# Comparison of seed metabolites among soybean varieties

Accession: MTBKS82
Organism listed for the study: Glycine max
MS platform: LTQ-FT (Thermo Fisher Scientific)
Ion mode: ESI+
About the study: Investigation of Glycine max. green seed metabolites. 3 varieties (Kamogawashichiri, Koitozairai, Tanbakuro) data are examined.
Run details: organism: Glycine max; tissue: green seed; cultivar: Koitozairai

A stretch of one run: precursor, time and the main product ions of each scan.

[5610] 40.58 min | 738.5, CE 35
strong (>30%): 597.5 598.6

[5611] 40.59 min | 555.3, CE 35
strong (>30%): 313.4 537.2
medium (5-30%): 538.3

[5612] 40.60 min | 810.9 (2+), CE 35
strong (>30%): 679.8 680.5 736.6
medium (5-30%): 665.9 666.7 722.7 737.6 788.2 1164.6 1165.6

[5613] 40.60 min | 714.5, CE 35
strong (>30%): 573.5
medium (5-30%): 574.6 600.6 601.5 696.4
weak (<5%): 602.6

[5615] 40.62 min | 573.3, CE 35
strong (>30%): 555.3
medium (5-30%): 313.4 499.4 536.9 537.6 541.7 542.3 543.1 554.6 557.5

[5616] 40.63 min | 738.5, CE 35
strong (>30%): 597.5 598.6

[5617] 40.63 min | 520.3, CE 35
strong (>30%): 184.2 502.4
medium (5-30%): 185.1 503.4

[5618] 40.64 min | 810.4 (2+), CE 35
strong (>30%): 679.8 680.5 736.5 737.1 1164.6
medium (5-30%): 665.9 722.6 788.1 1165.6 1221.7

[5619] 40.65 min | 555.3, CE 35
strong (>30%): 313.3 537.2
weak (<5%): 538.3

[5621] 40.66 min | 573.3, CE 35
strong (>30%): 555.2
medium (5-30%): 313.3 317.4 318.4 493.1 537.2 540.7 542.5 543.1 562.6

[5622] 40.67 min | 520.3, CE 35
strong (>30%): 184.1 502.4
medium (5-30%): 503.4
weak (<5%): 185.2

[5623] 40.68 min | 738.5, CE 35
strong (>30%): 597.5 598.6

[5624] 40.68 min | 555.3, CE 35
strong (>30%): 313.3 537.2
medium (5-30%): 314.3 538.3

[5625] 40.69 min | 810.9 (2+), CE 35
strong (>30%): 680.1 736.7
medium (5-30%): 666.6 681.1 722.7 737.7 788.1 1164.6 1165.6 1221.6

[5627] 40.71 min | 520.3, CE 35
strong (>30%): 184.1 502.4
medium (5-30%): 503.4
weak (<5%): 185.2

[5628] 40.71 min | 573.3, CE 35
strong (>30%): 555.2
medium (5-30%): 313.5 537.3 542.2 543.0 562.7
weak (<5%): 261.3 317.2 460.5 497.9

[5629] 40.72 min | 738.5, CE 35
strong (>30%): 597.5 598.5

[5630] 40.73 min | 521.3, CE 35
strong (>30%): 184.1 502.4
medium (5-30%): 503.3
weak (<5%): 185.2

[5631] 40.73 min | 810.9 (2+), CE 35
strong (>30%): 679.8 680.6 736.7
medium (5-30%): 666.0 723.1 737.6 788.1 1065.5 1164.6 1165.6

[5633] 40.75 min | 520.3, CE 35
strong (>30%): 184.1 502.4
medium (5-30%): 503.4
weak (<5%): 185.1

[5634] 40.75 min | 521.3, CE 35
strong (>30%): 184.1 502.4
medium (5-30%): 185.2 503.5

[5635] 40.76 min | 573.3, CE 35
strong (>30%): 542.3 555.1
medium (5-30%): 313.4 492.9 537.3 542.9
weak (<5%): 262.4 435.6 484.2 528.5

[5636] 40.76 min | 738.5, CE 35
strong (>30%): 597.5 598.5

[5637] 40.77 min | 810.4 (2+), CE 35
strong (>30%): 680.1 736.7
medium (5-30%): 666.5 681.0 722.7 737.6 788.2 1065.5 1164.5 1165.7

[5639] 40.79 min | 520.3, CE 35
strong (>30%): 184.1 502.4
medium (5-30%): 503.4
weak (<5%): 185.1

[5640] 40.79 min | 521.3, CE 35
strong (>30%): 184.1 502.4
medium (5-30%): 503.4
weak (<5%): 185.2

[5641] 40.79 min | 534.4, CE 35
strong (>30%): 355.2 499.3
medium (5-30%): 245.3 263.3 337.4 517.0

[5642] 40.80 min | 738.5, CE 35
strong (>30%): 597.5 598.5
weak (<5%): 595.6

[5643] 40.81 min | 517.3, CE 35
strong (>30%): 355.2 499.3
medium (5-30%): 184.2 337.3 407.2 461.3 464.5 481.0 481.9 500.3

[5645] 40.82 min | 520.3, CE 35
strong (>30%): 184.1 502.4
medium (5-30%): 503.5
weak (<5%): 185.1

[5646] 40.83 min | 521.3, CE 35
strong (>30%): 184.1 502.4
medium (5-30%): 185.2 503.4

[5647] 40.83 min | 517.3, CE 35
strong (>30%): 499.4 500.5
medium (5-30%): 184.2 241.2 262.3 353.4 355.3 460.4 481.4 498.2

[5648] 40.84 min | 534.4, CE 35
strong (>30%): 355.2 499.3
medium (5-30%): 245.3 263.3 337.4 516.7
weak (<5%): 517.4

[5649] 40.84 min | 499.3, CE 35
strong (>30%): 337.3 481.4
medium (5-30%): 245.3 263.3 338.2 353.4 371.3 445.3 446.4 463.4

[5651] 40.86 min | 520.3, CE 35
strong (>30%): 184.1 502.4
medium (5-30%): 185.2 503.4

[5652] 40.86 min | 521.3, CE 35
strong (>30%): 184.1 502.4
medium (5-30%): 503.4
weak (<5%): 185.2

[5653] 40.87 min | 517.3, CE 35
strong (>30%): 407.5 499.5
medium (5-30%): 184.3 283.6 337.4 355.2 481.4 483.2 498.8 500.4

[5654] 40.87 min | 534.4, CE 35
strong (>30%): 355.1 499.2
medium (5-30%): 245.3 263.3 337.4 516.9

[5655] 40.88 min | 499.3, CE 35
strong (>30%): 337.4 445.3 481.3
medium (5-30%): 245.2 263.4 338.3 353.4 371.3 389.4 463.4

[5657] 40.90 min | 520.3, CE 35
strong (>30%): 184.1 502.4
medium (5-30%): 185.2 503.4

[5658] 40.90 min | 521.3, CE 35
strong (>30%): 184.1 502.4
medium (5-30%): 503.4
weak (<5%): 185.1

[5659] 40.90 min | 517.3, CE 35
strong (>30%): 245.5 403.4 404.4 407.3 425.6 460.4 463.1 498.9 499.8 500.7

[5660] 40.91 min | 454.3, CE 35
strong (>30%): 313.3 436.2
medium (5-30%): 314.4 437.1
weak (<5%): 393.2

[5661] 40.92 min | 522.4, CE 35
strong (>30%): 184.1 502.4
medium (5-30%): 185.1 503.4

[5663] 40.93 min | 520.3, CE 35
strong (>30%): 184.1 502.4
medium (5-30%): 503.5
weak (<5%): 185.1

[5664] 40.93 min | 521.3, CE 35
strong (>30%): 184.1 502.4
medium (5-30%): 503.4
weak (<5%): 185.1

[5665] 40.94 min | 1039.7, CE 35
strong (>30%): 502.4 520.3
medium (5-30%): 503.4 521.3 703.4 811.0
weak (<5%): 534.4

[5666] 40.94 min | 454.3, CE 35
strong (>30%): 313.4 436.2
medium (5-30%): 314.5 437.3
weak (<5%): 393.3

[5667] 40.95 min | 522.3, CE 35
strong (>30%): 184.1 502.4
medium (5-30%): 185.1 503.4

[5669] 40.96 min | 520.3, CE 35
strong (>30%): 184.1 502.4
medium (5-30%): 503.4
weak (<5%): 185.2

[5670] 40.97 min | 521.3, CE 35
strong (>30%): 184.1 502.4
medium (5-30%): 185.1 503.4

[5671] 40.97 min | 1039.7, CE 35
strong (>30%): 502.4 520.3
medium (5-30%): 503.5 521.4 703.3 810.9
weak (<5%): 534.3

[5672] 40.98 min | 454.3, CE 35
strong (>30%): 313.4 436.2
medium (5-30%): 314.4 437.3
weak (<5%): 393.2

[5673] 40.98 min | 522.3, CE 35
strong (>30%): 184.1 502.4
medium (5-30%): 185.2 503.5
weak (<5%): 504.5

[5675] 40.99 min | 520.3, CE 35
strong (>30%): 184.2 502.5
medium (5-30%): 503.5
weak (<5%): 185.2

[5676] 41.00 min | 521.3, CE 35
strong (>30%): 184.1 502.4
medium (5-30%): 185.2 503.4

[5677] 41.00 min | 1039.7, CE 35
strong (>30%): 502.4 520.3
medium (5-30%): 503.5 521.3 703.3 811.0
weak (<5%): 534.4

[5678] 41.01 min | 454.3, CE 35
strong (>30%): 313.3 436.2
medium (5-30%): 314.3 437.2
weak (<5%): 393.2

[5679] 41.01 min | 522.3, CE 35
strong (>30%): 184.1 502.4
medium (5-30%): 185.1 503.4

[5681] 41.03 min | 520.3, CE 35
strong (>30%): 184.1 502.4
medium (5-30%): 503.4
weak (<5%): 185.1

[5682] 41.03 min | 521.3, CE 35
strong (>30%): 184.1 502.4
medium (5-30%): 185.1 503.4

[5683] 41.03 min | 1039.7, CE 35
strong (>30%): 502.4 520.3
medium (5-30%): 503.4 521.4 534.4 703.4 810.9
weak (<5%): 704.2

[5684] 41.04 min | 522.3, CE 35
strong (>30%): 184.1 502.4
medium (5-30%): 185.1 503.4

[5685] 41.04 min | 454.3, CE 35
strong (>30%): 313.3 436.1
medium (5-30%): 314.4 437.3
weak (<5%): 393.3

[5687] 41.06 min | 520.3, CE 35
strong (>30%): 184.1 502.4
medium (5-30%): 503.4
weak (<5%): 185.2

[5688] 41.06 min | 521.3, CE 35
strong (>30%): 184.1 502.4
medium (5-30%): 185.2 503.4

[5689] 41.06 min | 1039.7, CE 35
strong (>30%): 502.4 520.3
medium (5-30%): 503.5 521.3 534.4 703.3 811.5

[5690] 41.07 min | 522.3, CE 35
strong (>30%): 184.1 502.4
medium (5-30%): 185.1 503.4

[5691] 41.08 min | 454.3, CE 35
strong (>30%): 313.3 436.2
medium (5-30%): 314.4
weak (<5%): 393.1 437.2

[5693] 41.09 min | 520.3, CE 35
strong (>30%): 184.1 502.4
medium (5-30%): 503.4
weak (<5%): 185.2

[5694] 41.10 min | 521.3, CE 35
strong (>30%): 184.1 502.5
medium (5-30%): 185.2 503.5

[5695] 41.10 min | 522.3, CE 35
strong (>30%): 184.1 502.4
medium (5-30%): 185.1 503.4

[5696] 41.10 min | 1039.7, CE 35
strong (>30%): 502.5 520.3
medium (5-30%): 503.3 521.3 534.5 703.3 811.5
weak (<5%): 704.5 810.8

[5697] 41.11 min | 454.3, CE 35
strong (>30%): 313.3 436.2
medium (5-30%): 314.3 393.2 435.6 437.3

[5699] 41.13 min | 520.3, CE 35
strong (>30%): 184.1 502.4
medium (5-30%): 503.4
weak (<5%): 185.2

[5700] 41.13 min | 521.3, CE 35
strong (>30%): 184.1 502.4
medium (5-30%): 185.2 503.4

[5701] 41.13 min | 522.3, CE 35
strong (>30%): 184.1 502.4
medium (5-30%): 185.1 503.4
weak (<5%): 504.4

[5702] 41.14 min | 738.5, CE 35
strong (>30%): 597.5 598.6
weak (<5%): 595.5

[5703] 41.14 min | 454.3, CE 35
strong (>30%): 313.4 436.2
medium (5-30%): 314.3 393.2 435.5 437.3

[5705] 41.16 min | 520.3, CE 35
strong (>30%): 184.1 502.4
medium (5-30%): 503.4
weak (<5%): 185.1

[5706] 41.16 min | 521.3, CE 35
strong (>30%): 184.1 502.4
medium (5-30%): 185.2 503.4

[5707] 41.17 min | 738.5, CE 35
strong (>30%): 597.5 598.6
weak (<5%): 595.6

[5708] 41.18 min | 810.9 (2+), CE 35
strong (>30%): 680.1 736.7
medium (5-30%): 666.2 722.5 737.6 788.2 793.4 1065.6 1164.6 1165.7

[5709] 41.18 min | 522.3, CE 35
strong (>30%): 184.1 502.4
medium (5-30%): 185.2 503.4

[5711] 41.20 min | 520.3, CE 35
strong (>30%): 184.2 502.4
medium (5-30%): 503.4
weak (<5%): 185.2

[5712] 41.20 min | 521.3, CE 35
strong (>30%): 184.1 502.4
medium (5-30%): 185.1 503.4

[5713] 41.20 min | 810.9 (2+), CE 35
strong (>30%): 666.1 680.1 736.4 737.1 1164.6
medium (5-30%): 681.0 722.6 788.2 1065.6 1165.6

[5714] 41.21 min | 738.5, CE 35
strong (>30%): 597.5 598.6
medium (5-30%): 595.5

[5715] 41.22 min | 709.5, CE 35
strong (>30%): 595.4 596.5 597.6 598.5
weak (<5%): 317.3 611.5

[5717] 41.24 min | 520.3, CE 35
strong (>30%): 184.1 502.4
medium (5-30%): 503.4
weak (<5%): 185.2

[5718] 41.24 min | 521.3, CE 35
strong (>30%): 184.1 502.5
medium (5-30%): 185.1 503.5

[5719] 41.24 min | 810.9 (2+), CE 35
strong (>30%): 680.1 736.6
medium (5-30%): 665.9 666.7 681.2 722.7 737.6 788.6 1164.6 1165.7

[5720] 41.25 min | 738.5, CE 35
strong (>30%): 597.4 598.5
medium (5-30%): 595.5

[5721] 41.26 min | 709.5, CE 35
strong (>30%): 595.5 597.5
medium (5-30%): 596.5 598.6
weak (<5%): 317.4 611.4

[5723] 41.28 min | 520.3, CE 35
strong (>30%): 184.1 502.4
medium (5-30%): 503.4
weak (<5%): 185.1

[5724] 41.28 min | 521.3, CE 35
strong (>30%): 184.1 502.4
medium (5-30%): 185.2 503.4

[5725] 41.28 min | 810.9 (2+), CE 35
strong (>30%): 680.1 736.4 737.1
medium (5-30%): 665.9 666.6 681.2 722.6 788.7 1164.6 1165.6

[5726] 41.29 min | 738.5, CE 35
strong (>30%): 597.4 598.6
weak (<5%): 595.4

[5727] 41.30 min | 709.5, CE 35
strong (>30%): 595.6 596.6 597.5
medium (5-30%): 598.6 611.5

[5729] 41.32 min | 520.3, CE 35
strong (>30%): 184.1 502.4
medium (5-30%): 503.5
weak (<5%): 185.2
